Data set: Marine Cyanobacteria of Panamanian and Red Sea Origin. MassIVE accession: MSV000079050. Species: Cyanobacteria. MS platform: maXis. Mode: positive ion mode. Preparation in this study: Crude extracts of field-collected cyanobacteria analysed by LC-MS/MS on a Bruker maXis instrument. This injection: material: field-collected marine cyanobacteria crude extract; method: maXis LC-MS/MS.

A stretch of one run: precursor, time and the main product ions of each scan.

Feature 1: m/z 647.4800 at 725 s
{134.109, 1454}|{151.194, 867}|{173.132, 800}|{289.311, 760}
{358.221, 933}|{390.245, 3374}|{391.250, 2600}|{391.308, 840}
{480.310, 826}|{645.401, 1240}|{645.442, 880}|{645.486, 1960}
{645.542, 1173}|{647.488, 9999}

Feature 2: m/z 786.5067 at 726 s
{184.074, 814}|{254.154, 730}|{273.153, 691}|{282.151, 1764}
{300.163, 943}|{318.173, 1020}|{328.153, 710}|{346.165, 3017}
{347.172, 640}|{364.174, 1556}|{614.368, 1072}|{726.492, 1291}
{727.505, 1421}|{786.512, 9999}

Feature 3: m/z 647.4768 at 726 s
{133.097, 1133}|{134.061, 937}|{134.976, 979}|{138.041, 951}
{222.099, 1203}|{358.220, 1888}|{359.221, 937}|{372.238, 2546}
{390.248, 9999}|{391.250, 4728}|{392.247, 1805}|{508.787, 951}
{599.309, 979}|{645.483, 1847}

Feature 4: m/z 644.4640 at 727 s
{97.009, 801}|{99.002, 842}|{188.054, 639}|{358.220, 1432}
{372.239, 1052}|{373.236, 752}|{374.234, 607}|{390.246, 9999}
{391.249, 3730}|{392.247, 947}|{641.349, 623}|{641.457, 801}
{642.496, 696}|{642.593, 768}

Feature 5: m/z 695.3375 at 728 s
{161.096, 1249}|{251.092, 1559}|{503.239, 1559}|{549.290, 1971}
{593.275, 8080}|{594.277, 2353}|{632.437, 1847}|{649.302, 1703}
{680.551, 1279}|{691.440, 1888}|{691.515, 1981}|{692.475, 4025}
{693.476, 2229}|{695.342, 9999}

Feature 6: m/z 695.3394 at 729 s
{257.211, 1254}|{503.243, 5073}|{504.253, 1620}|{549.285, 2395}
{550.287, 1493}|{575.265, 1529}|{593.276, 9999}|{594.279, 4201}
{595.284, 2082}|{691.505, 1529}|{692.477, 2082}|{692.519, 1268}
{693.472, 1828}|{695.343, 9613}

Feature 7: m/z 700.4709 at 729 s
{257.208, 878}|{262.249, 678}|{284.127, 878}|{320.148, 1570}
{337.263, 850}|{416.203, 742}|{508.507, 1085}|{526.515, 928}
{528.329, 1549}|{640.455, 1142}|{680.542, 671}|{696.355, 707}
{697.341, 742}|{700.476, 9999}

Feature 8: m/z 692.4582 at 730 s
{188.052, 2086}|{205.084, 1133}|{223.093, 1401}|{251.089, 2668}
{391.249, 1296}|{503.245, 2697}|{504.242, 1371}|{549.290, 2607}
{593.274, 9999}|{594.274, 2489}|{688.473, 1684}|{689.482, 1669}
{690.513, 2012}|{692.461, 3845}

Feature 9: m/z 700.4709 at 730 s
{228.139, 500}|{246.149, 443}|{256.132, 895}|{274.145, 1091}
{292.155, 597}|{302.138, 892}|{320.149, 3581}|{416.205, 503}
{528.327, 1503}|{529.323, 556}|{588.347, 1200}|{640.456, 1584}
{641.458, 695}|{700.475, 9999}

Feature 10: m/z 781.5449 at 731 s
{134.096, 2204}|{184.076, 1887}|{300.159, 5839}|{318.169, 3369}
{328.156, 1904}|{346.166, 9999}|{364.178, 2029}|{554.347, 1658}
{614.361, 5219}|{670.432, 1551}|{674.383, 1993}|{726.488, 5854}
{779.543, 1622}|{781.543, 2610}

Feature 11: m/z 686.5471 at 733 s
{133.099, 1009}|{222.093, 1020}|{250.119, 1145}|{372.231, 1428}
{390.245, 9999}|{391.249, 1996}|{408.258, 1882}|{514.318, 1383}
{519.370, 2154}|{520.375, 1111}|{626.458, 1361}|{683.495, 2347}
{684.497, 1236}|{686.554, 6098}

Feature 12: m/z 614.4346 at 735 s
{122.095, 820}|{134.095, 961}|{188.051, 1387}|{219.095, 1225}
{271.125, 749}|{372.231, 840}|{390.184, 1761}|{390.245, 1002}
{485.349, 850}|{502.309, 1811}|{503.321, 861}|{611.417, 931}
{612.364, 779}|{614.440, 9999}

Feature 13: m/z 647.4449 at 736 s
{111.023, 421}|{372.238, 355}|{373.248, 452}|{388.232, 386}
{390.245, 2641}|{391.247, 773}|{392.242, 390}|{423.199, 1055}
{424.208, 424}|{517.312, 359}|{535.322, 1899}|{536.328, 644}
{645.480, 359}|{647.450, 9999}

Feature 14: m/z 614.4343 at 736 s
{134.094, 480}|{149.133, 640}|{175.150, 640}|{191.178, 529}
{220.097, 480}|{390.188, 1045}|{390.244, 535}|{502.312, 2073}
{503.317, 855}|{578.311, 406}|{612.377, 670}|{612.445, 603}
{612.749, 560}|{614.437, 9999}

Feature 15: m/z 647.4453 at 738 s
{358.218, 437}|{360.216, 264}|{372.237, 837}|{390.247, 3950}
{391.248, 1227}|{392.244, 326}|{423.198, 627}|{424.201, 311}
{535.322, 1505}|{536.329, 380}|{645.352, 252}|{645.481, 311}
{645.556, 241}|{647.450, 9999}

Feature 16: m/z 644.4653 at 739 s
{97.009, 630}|{119.085, 677}|{145.100, 776}|{157.100, 677}
{253.072, 729}|{358.220, 1916}|{372.236, 1535}|{373.238, 626}
{390.246, 9999}|{391.248, 3581}|{392.243, 575}|{423.199, 1037}
{535.327, 1968}|{536.334, 639}

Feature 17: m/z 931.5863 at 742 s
{503.246, 1357}|{521.254, 896}|{565.245, 3816}|{566.251, 1769}
{593.275, 3986}|{594.278, 1478}|{606.244, 887}|{607.253, 2842}
{608.256, 1191}|{653.298, 3335}|{654.296, 1302}|{885.554, 1616}
{886.547, 757}|{931.593, 9999}

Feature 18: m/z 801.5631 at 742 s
{123.100, 723}|{236.089, 711}|{252.101, 747}|{351.110, 795}
{395.186, 783}|{429.970, 759}|{456.284, 711}|{745.487, 1024}
{780.104, 831}|{783.357, 723}|{797.656, 759}|{799.531, 1892}
{799.651, 795}|{801.571, 9999}

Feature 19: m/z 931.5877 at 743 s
{503.243, 2337}|{521.251, 2541}|{565.244, 5248}|{566.249, 1937}
{593.275, 4387}|{594.284, 2600}|{606.249, 1471}|{607.251, 4172}
{608.256, 1527}|{653.295, 4550}|{654.296, 1929}|{885.549, 1831}
{886.552, 1398}|{931.593, 9999}

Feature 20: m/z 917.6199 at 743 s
{252.193, 1141}|{351.107, 2228}|{535.340, 1141}|{559.246, 1711}
{560.238, 1194}|{577.276, 1782}|{578.278, 1907}|{591.264, 1889}
{637.292, 2690}|{857.609, 2014}|{913.651, 1141}|{914.600, 3957}
{915.599, 6293}|{917.629, 9999}

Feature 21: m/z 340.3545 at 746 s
{102.089, 716}|{212.124, 332}|{321.317, 597}|{338.339, 1091}
{340.357, 9999}

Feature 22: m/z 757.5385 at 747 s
{184.072, 1025}|{338.218, 702}|{372.220, 680}|{435.294, 714}
{500.526, 726}|{516.411, 702}|{589.478, 668}|{647.454, 1210}
{689.378, 749}|{740.041, 680}|{754.599, 714}|{755.517, 1014}
{755.568, 1578}|{757.542, 9999}

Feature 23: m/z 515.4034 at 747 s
{134.096, 915}|{159.119, 405}|{183.168, 405}|{193.121, 7450}
{194.121, 1167}|{203.228, 468}|{219.098, 398}|{237.111, 5605}
{238.111, 1265}|{340.206, 454}|{372.251, 433}|{423.998, 412}
{479.256, 524}|{515.407, 9999}

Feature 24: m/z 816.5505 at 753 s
{259.101, 2434}|{277.108, 3381}|{305.101, 6762}|{323.112, 9657}
{379.179, 2474}|{538.255, 2878}|{591.495, 2394}|{647.374, 2998}
{704.432, 2032}|{754.543, 2234}|{759.501, 1931}|{813.560, 5390}
{814.550, 5131}|{816.557, 9999}

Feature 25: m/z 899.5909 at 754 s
{337.252, 3015}|{342.158, 3086}|{359.221, 2624}|{370.169, 2837}
{388.172, 5888}|{390.243, 2873}|{406.189, 5673}|{535.258, 6454}
{625.280, 3120}|{842.582, 6171}|{843.571, 2837}|{845.537, 3298}
{897.617, 5390}|{899.601, 9999}

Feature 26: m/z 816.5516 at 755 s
{259.095, 2700}|{277.104, 3552}|{287.090, 2265}|{305.104, 3635}
{305.146, 1763}|{323.113, 4602}|{362.160, 1986}|{445.259, 1791}
{756.540, 3064}|{757.544, 1930}|{759.499, 5048}|{813.555, 3608}
{814.557, 5820}|{816.560, 9999}

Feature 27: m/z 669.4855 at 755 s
{140.054, 3359}|{278.135, 2805}|{283.261, 3440}|{311.289, 3281}
{358.219, 3833}|{372.239, 5219}|{390.249, 9999}|{391.249, 4267}
{523.288, 2610}|{561.349, 2649}|{636.541, 3044}|{666.331, 2649}
{666.481, 5771}|{669.491, 9447}

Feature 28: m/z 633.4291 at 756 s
{188.060, 784}|{219.094, 1218}|{220.099, 832}|{327.218, 965}
{356.226, 736}|{360.270, 820}|{390.245, 1460}|{409.181, 1712}
{489.819, 712}|{521.307, 3921}|{522.310, 1170}|{630.490, 1097}
{631.451, 1230}|{633.432, 9999}

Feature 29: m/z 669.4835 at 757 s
{135.098, 3794}|{187.149, 3332}|{193.102, 3620}|{215.173, 3391}
{219.095, 3735}|{251.174, 3276}|{372.234, 5170}|{390.247, 9999}
{391.255, 4885}|{666.477, 4482}|{666.621, 3679}|{667.489, 7987}
{667.552, 5629}|{669.485, 5170}

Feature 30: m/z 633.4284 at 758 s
{95.087, 760}|{188.050, 850}|{219.097, 1066}|{411.195, 907}
{467.254, 793}|{521.310, 2392}|{522.312, 1655}|{523.323, 782}
{524.322, 907}|{631.406, 862}|{631.423, 1145}|{631.471, 1190}
{631.517, 952}|{633.434, 9999}
